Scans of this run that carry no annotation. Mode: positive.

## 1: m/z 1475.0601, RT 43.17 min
707.5912 23
731.7919 57
744.6929 100
759.0691 27
769.1602 43
769.7827 30
770.6611 61
894.6658 24
927.8053 45
1416.2015 27

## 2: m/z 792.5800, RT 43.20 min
184.0632 100
552.4073 5
607.6198 6
651.5901 62
733.5742 14

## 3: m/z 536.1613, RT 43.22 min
149.0442 59
167.0546 20
221.0835 11
223.0624 6
225.0419 10
281.0498 64
299.0603 100
344.9746 38
359.0263 13
479.2686 7

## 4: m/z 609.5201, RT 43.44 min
269.1943 6
279.2292 100
285.2172 8
305.2420 25
311.2518 7
355.0733 28
517.5222 6
535.4819 7
553.3940 17
591.5310 34

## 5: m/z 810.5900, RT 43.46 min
184.0232 100
184.9774 4
625.5389 5
626.5383 9
627.5513 6
749.5752 5
750.5382 59
751.5350 39

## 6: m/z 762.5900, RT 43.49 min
184.0727 100
185.0763 24
186.0770 10

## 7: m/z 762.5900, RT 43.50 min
184.0210 100
185.0087 28
186.0205 12

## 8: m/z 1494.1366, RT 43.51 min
734.5883 90
748.6366 14
760.6061 100
761.5465 3
774.5963 14
917.6334 4
943.7323 6
1435.1608 7

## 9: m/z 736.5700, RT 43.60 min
184.0725 100
185.0762 25
186.0769 12

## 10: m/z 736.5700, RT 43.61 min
184.0314 100
185.0078 34
186.0226 14

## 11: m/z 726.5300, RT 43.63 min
337.2605 8
361.2480 15
362.2598 31
363.2609 23
364.2441 71
365.2428 100
366.2453 56
390.2565 38
585.5135 83
708.5430 36

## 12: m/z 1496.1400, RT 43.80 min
734.6045 50
735.6218 83
736.6079 45
749.6194 14
760.6218 53
761.6448 100
762.6183 57
775.6667 15
776.6578 8
1437.2319 11

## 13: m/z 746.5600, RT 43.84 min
184.0450 100
184.9680 10
605.5281 7
703.5281 34

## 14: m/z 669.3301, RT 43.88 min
277.2255 6
295.2517 82
339.9651 28
613.4918 4
652.2459 100

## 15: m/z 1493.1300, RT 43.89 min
732.6116 96
733.5950 95
747.5892 13
760.6288 89
761.6189 100
774.6782 13
775.6173 15
787.6981 12
944.7083 13
1434.1481 14

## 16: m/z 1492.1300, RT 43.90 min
706.6081 11
731.6480 8
732.6071 100
746.6301 15
760.6168 98
761.6127 10
774.6294 16
786.6273 11
943.6638 10
1433.1097 7

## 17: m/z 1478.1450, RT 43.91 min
718.6111 100
719.6975 92
732.7245 10
733.6770 13
744.6067 11
760.6176 65
761.6241 70
774.5898 17
775.6379 15
1420.1763 11

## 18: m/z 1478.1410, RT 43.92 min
718.5958 100
732.6888 14
734.6162 6
744.6029 13
760.5851 74
761.5787 6
774.7202 13
786.6554 5
943.7803 10
1419.1400 7

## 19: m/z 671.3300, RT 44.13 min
277.2651 6
278.3391 4
295.2768 38
296.3524 18
297.2910 17
340.0298 7
341.0730 5
342.0518 10
654.2174 100

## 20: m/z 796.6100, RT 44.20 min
184.0236 100
185.0147 11
653.5855 3
654.6110 5
655.6047 34
737.5415 4

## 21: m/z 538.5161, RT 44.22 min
149.0439 55
264.2675 45
281.0497 46
283.0474 50
299.0602 75
300.0609 39
301.0575 100
346.9717 33
417.0323 50
538.5165 43

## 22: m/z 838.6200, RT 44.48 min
184.0111 100
185.0176 23
186.0264 5
653.5834 30

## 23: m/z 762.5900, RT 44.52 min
184.0317 100
185.0228 31
186.0548 11
378.2657 16
385.2589 6

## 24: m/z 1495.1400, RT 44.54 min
733.7527 8
734.6039 85
735.6139 76
748.6097 14
749.6243 15
760.6205 91
761.6251 100
774.6798 9
775.6163 14
1436.1885 9

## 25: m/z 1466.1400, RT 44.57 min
705.5933 9
706.5853 100
720.6007 14
732.6786 18
734.6235 19
760.6034 86
761.7126 10
774.6469 16
943.6442 12
944.8247 7

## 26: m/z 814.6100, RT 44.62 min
120.9656 6
124.9993 5
164.0075 4
184.0725 100
185.0762 24
186.0768 12
673.5137 4

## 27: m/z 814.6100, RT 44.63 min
184.0278 86
185.0075 25
186.0333 9
629.5610 41
673.5487 87
674.5450 18
691.6050 9
755.5201 11
771.5182 100
772.5750 18

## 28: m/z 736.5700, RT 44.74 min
184.0726 100
185.0763 25
186.0769 11

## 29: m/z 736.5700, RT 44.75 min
184.0092 100
185.0028 32
186.0138 13
378.2548 5

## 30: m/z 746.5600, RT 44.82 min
184.0392 62
185.0422 4
603.5723 8
604.6031 13
605.5878 100
703.4882 12

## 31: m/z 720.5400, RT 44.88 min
184.0163 18
577.5571 9
578.5704 14
579.5327 100
580.2532 5

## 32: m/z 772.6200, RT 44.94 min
184.0327 100
185.0049 16
186.0081 5
631.5444 4
729.5214 24

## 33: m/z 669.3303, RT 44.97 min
277.2769 8
295.2509 85
340.0011 29
652.2474 100

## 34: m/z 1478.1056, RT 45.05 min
692.7064 9
718.5743 100
732.7417 18
734.6993 6
744.6544 13
760.7057 84
761.6609 4
774.6271 14
943.7327 7
1419.1411 5

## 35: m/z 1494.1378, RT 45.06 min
732.6482 7
733.6543 12
734.6193 92
748.6979 16
760.6288 100
761.7062 17
762.6775 8
774.6304 16
943.7009 8
1435.2513 6

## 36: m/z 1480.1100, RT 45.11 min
718.5728 48
719.5917 92
720.5807 100
732.6206 37
734.6716 33
746.6017 34
748.6759 25
760.5756 97
761.5797 63
762.6779 40

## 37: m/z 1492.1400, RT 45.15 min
706.5446 16
732.5909 100
734.7151 8
746.6415 13
758.5984 7
760.5866 94
774.5848 14
786.6375 18
943.7329 9
1433.1715 9

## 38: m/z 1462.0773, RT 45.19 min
577.7331 37
718.7131 59
720.5576 34
744.6656 100
758.7118 45
760.6052 37
770.6418 34
772.7518 28
942.6146 35
1403.0334 39

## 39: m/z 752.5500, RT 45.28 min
363.2943 18
364.2654 17
365.2674 21
366.2435 11
390.2921 59
392.3042 26
393.3024 34
394.3052 18
611.5635 100
734.5729 27

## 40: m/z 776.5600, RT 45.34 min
184.0699 20
364.2908 20
387.3171 38
390.2899 100
413.3239 10
416.3343 6
418.3438 21
591.6008 5
635.5757 10
758.6147 20

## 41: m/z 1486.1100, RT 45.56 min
627.5707 29
718.6875 64
742.8228 28
744.7241 47
768.6942 100
769.7072 27
770.6349 61
782.7379 47
794.8040 37
796.6559 24

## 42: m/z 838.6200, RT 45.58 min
184.0369 100
185.0204 23
186.0165 6
653.5957 83
654.2451 3

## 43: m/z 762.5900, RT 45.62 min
184.0270 100
185.0253 29
186.0117 11
378.2705 8

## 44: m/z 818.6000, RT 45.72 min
184.0006 100
184.8041 3
508.4767 3
550.3358 10
633.6134 21
677.5698 32
758.5488 5
759.5427 14

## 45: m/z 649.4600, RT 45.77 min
480.2734 5
481.2339 3
481.2884 4
535.3330 5
536.3348 47
537.3387 100
592.3991 5
593.4014 23

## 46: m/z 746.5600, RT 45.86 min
184.0350 63
185.0150 4
603.6000 9
604.6212 14
605.5803 100
703.5109 7

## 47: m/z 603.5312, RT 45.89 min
135.0551 6
149.0467 5
151.0596 4
247.1993 17
265.2050 100
321.2379 20
341.3419 4
529.5129 15
547.6450 4
603.5368 96

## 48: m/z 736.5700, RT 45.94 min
184.0725 100
185.0763 25
186.0769 11

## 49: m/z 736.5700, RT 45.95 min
184.0187 100
185.0210 30
186.0093 13
378.2639 6
718.5527 3

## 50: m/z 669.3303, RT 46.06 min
277.3115 10
295.2538 85
339.9927 25
557.4650 6
613.4703 63
650.8439 4
652.1981 100

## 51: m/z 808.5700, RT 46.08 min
184.0183 100
625.5249 17
653.5799 6
749.5504 93

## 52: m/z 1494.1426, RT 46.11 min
732.6008 11
733.6360 16
734.6080 81
748.6172 9
760.5966 100
761.6027 17
762.7006 7
774.6033 17
943.6328 8
1435.1035 8

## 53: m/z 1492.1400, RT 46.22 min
706.5761 11
718.6782 8
732.5767 100
734.5756 8
746.6094 16
758.6399 11
760.6100 97
774.6776 22
786.6230 13
1433.1106 10

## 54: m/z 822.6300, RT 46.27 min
184.0073 100
184.9980 5
639.5251 6
681.5804 14
763.6011 14

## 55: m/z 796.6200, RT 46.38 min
184.0233 75
185.0295 4
653.6113 7
654.6254 14
655.5911 100
737.5406 13

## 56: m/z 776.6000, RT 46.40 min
184.0135 100
185.0147 26
186.0124 9
385.2368 4
387.2719 20
390.2556 54
392.2679 9
418.2882 4
635.5774 4
758.5748 12

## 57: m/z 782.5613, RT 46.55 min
184.0272 66
599.5191 20
627.5384 55
641.5725 6
722.8458 4
723.5129 100
724.2350 4

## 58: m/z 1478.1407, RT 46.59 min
718.6062 90
732.6025 16
734.6725 16
744.6073 19
745.6775 4
760.6057 100
774.7079 15
901.6790 4
943.6453 8
1419.1967 8

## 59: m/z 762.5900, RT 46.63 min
184.0259 100
185.0177 28
186.0080 11
378.2910 5

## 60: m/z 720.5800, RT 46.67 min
184.0375 100
185.0259 21
186.0471 8
479.3550 3
579.5714 10

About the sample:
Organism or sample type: Homo sapiens
MS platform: LTQ Orbitrap Velos
Preparation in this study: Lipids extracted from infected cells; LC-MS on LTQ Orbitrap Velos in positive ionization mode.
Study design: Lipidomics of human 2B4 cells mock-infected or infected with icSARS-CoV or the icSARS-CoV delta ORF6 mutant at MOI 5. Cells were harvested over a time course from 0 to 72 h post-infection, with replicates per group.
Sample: treatment: icSARS-CoV infection; dose: MOI 5; time: 0 h post-infection; strain: 2B4; material: cells; method: lipidomics, positive ionization, LTQ Orbitrap Velos
Project: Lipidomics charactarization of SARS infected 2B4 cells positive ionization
